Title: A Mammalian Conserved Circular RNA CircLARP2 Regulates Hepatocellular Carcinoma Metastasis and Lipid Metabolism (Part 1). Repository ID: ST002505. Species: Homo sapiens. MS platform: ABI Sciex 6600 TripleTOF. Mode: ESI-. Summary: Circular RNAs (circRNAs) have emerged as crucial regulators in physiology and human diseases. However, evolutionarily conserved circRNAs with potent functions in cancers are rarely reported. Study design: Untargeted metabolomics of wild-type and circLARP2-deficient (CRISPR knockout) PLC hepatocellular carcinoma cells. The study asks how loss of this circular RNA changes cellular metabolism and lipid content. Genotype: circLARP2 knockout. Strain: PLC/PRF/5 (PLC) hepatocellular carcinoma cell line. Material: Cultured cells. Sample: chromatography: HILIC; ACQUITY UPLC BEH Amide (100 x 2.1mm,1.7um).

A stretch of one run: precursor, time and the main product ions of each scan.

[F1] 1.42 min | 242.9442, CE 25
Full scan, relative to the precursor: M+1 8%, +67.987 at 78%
78.9582 <1>,
146.9608 <28>,
148.9561 <1>,
174.9559 <100>

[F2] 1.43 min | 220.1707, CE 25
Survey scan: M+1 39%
84.9898 <7>,
86.0782 <7>,
111.1133 <8>,
135.0302 <7>,
202.8885 <9>,
220.1709 <100>

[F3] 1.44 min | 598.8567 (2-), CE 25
76.8099 <62>,
135.7446 <62>,
144.4210 <54>,
150.7196 <48>,
174.9554 <72>,
217.8868 <61>,
242.9435 <100>,
254.6961 <65>,
879.0235 <64>,
949.7939 <63>

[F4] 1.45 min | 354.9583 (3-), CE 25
78.2273 <11>,
95.0025 <11>,
95.1306 <10>,
141.6776 <10>,
174.9565 <18>,
214.0602 <24>,
218.9827 <100>,
264.8148 <11>,
301.9051 <15>,
410.8391 <10>

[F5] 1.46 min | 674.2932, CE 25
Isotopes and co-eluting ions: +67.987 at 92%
112.9848 <100>,
180.9737 <9>,
364.9462 <9>,
463.4539 <11>

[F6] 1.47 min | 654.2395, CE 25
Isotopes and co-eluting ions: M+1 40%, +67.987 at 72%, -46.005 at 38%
130.0147 <12>,
138.0968 <11>,
196.0377 <28>,
279.9954 <13>,
298.0028 <46>,
447.1609 <14>,
562.2313 <11>,
608.2361 <100>,
623.7576 <11>,
647.8310 <13>

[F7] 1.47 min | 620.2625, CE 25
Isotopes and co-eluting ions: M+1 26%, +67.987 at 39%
94.9368 <13>,
135.9115 <14>,
217.8408 <14>,
283.2459 <23>,
327.2353 <100>,
552.2783 <28>,
559.2904 <18>

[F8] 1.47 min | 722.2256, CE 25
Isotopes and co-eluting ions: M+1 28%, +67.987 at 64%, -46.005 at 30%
102.9016 <11>,
112.9849 <15>,
121.1347 <12>,
174.9567 <13>,
275.7758 <11>,
298.0036 <25>,
325.9969 <32>,
429.4470 <16>,
457.1926 <36>,
608.2355 <100>

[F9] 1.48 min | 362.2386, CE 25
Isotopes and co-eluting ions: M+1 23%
158.9780 <4>,
164.9272 <4>,
174.9554 <1>,
226.9672 <2>,
231.2745 <1>,
362.2386 <100>

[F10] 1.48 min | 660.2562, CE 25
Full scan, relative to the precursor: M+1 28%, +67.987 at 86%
112.9848 <9>,
113.0845 <6>,
196.0379 <25>,
214.9549 <11>,
214.9744 <8>,
283.2446 <23>,
304.9140 <9>,
327.2340 <66>,
524.2798 <100>,
592.2632 <17>

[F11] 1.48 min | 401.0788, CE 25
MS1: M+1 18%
75.8948 <8>,
112.9848 <48>,
137.9551 <9>,
180.9740 <12>,
248.9058 <19>,
264.8761 <8>,
264.9349 <13>,
313.0991 <40>,
331.1101 <100>,
357.0890 <56>

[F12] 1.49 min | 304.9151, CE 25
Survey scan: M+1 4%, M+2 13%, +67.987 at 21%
146.9608 <16>,
174.9559 <100>,
248.9232 <2>,
276.9194 <1>,
304.9156 <4>
